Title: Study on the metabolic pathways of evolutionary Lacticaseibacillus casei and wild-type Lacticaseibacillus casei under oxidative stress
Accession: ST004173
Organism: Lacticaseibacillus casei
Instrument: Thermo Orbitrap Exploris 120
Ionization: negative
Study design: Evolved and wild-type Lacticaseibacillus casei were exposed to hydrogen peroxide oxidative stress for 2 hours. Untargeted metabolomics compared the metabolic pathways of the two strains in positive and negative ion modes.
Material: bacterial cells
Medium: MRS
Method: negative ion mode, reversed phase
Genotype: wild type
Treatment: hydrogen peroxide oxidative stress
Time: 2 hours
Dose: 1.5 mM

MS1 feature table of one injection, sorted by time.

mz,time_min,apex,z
711.221,0.73,5.4e5,-
284.099,0.73,5.0e5,-
231.063,0.73,4.2e5,-
251.989,0.73,4.2e5,-
104.954,0.73,4.2e5,-
198.918,0.74,1.0e6,-
156.925,0.74,4.9e5,-
345.021,0.74,4.7e5,-
305.064,0.74,4.1e5,-
396.994,0.74,1.5e6,-
302.101,0.74,9.8e5,-
283.034,0.74,6.9e5,-
154.919,0.74,6.8e5,-
412.967,0.74,6.3e5,-
186.930,0.74,6.3e5,-
206.049,0.74,5.5e5,-
326.110,0.74,4.5e5,-
281.969,0.74,4.4e5,-
283.024,0.74,4.4e5,-
214.034,0.74,4.2e5,-
336.879,0.75,1.6e6,-
238.901,0.75,9.9e5,-
614.999,0.75,4.9e5,-
314.906,0.75,1.3e6,-
352.853,0.75,9.6e5,-
238.892,0.75,9.5e5,-
271.081,0.75,5.7e5,-
298.115,0.75,5.1e5,-
95.014,0.75,4.5e5,-
352.842,0.76,1.4e6,-
438.091,0.76,1.2e6,-
330.870,0.76,1.1e6,-
125.001,0.76,1.0e6,-
180.922,0.76,6.2e5,-
292.924,0.76,5.6e5,-
164.039,0.76,4.2e5,-
232.893,0.76,3.1e6,-
314.896,0.76,3.0e6,-
126.905,0.76,2.3e6,-
270.029,0.76,1.5e6,-
293.019,0.76,1.3e6,-
265.995,0.76,1.1e6,-
341.910,0.76,9.4e5,-
196.932,0.76,8.6e5,-
218.915,0.76,8.0e5,-
399.046,0.76,6.9e5,-
174.041,0.76,5.2e5,-
434.844,0.76,4.8e5,-
315.001,0.76,4.8e5,-
406.066,0.76,4.5e5,-
336.869,0.77,2.5e6,-
763.185,0.77,8.9e5,-
224.023,0.77,8.2e5,-
325.045,0.77,7.7e5,-
599.025,0.77,5.9e5,-
82.954,0.77,5.1e5,-
379.069,0.77,2.5e6,1
85.030,0.77,1.1e6,-
198.909,0.77,6.8e5,-
291.003,0.77,4.6e5,-
352.831,0.78,1.0e6,-
314.886,0.78,8.3e5,-
356.990,0.78,4.7e5,-
254.866,0.78,4.2e5,-
97.960,0.78,2.4e6,-
336.858,0.78,2.2e6,-
196.923,0.78,2.2e6,-
218.905,0.78,2.1e6,-
338.989,0.78,1.7e6,-
601.130,0.78,1.5e6,1
378.072,0.78,8.4e5,-
130.999,0.78,6.4e5,-
254.982,0.78,6.1e5,-
365.053,0.78,5.5e5,-
210.992,0.78,5.3e5,-
332.951,0.78,6.4e5,-
341.040,0.78,4.7e5,-
426.022,0.79,1.6e6,-
234.881,0.79,9.0e5,-
195.927,0.79,5.2e5,-
460.018,0.79,4.3e5,-
369.038,0.79,1.3e6,-
196.885,0.79,1.0e6,-
346.824,0.79,6.0e5,-
446.892,0.79,5.4e5,-
79.957,0.79,5.0e5,-
341.897,0.80,1.8e6,-
314.877,0.80,1.3e6,-
444.023,0.80,8.3e5,-
430.918,0.80,7.0e5,-
330.851,0.80,5.2e5,-
326.943,0.80,2.9e6,-
435.958,0.80,1.6e6,-
420.012,0.80,6.4e5,-
408.946,0.80,6.2e5,-
439.876,0.80,6.1e5,-
372.072,0.80,6.0e5,-
463.099,0.80,5.2e5,-
485.082,0.80,4.4e5,-
538.083,0.80,4.2e5,-
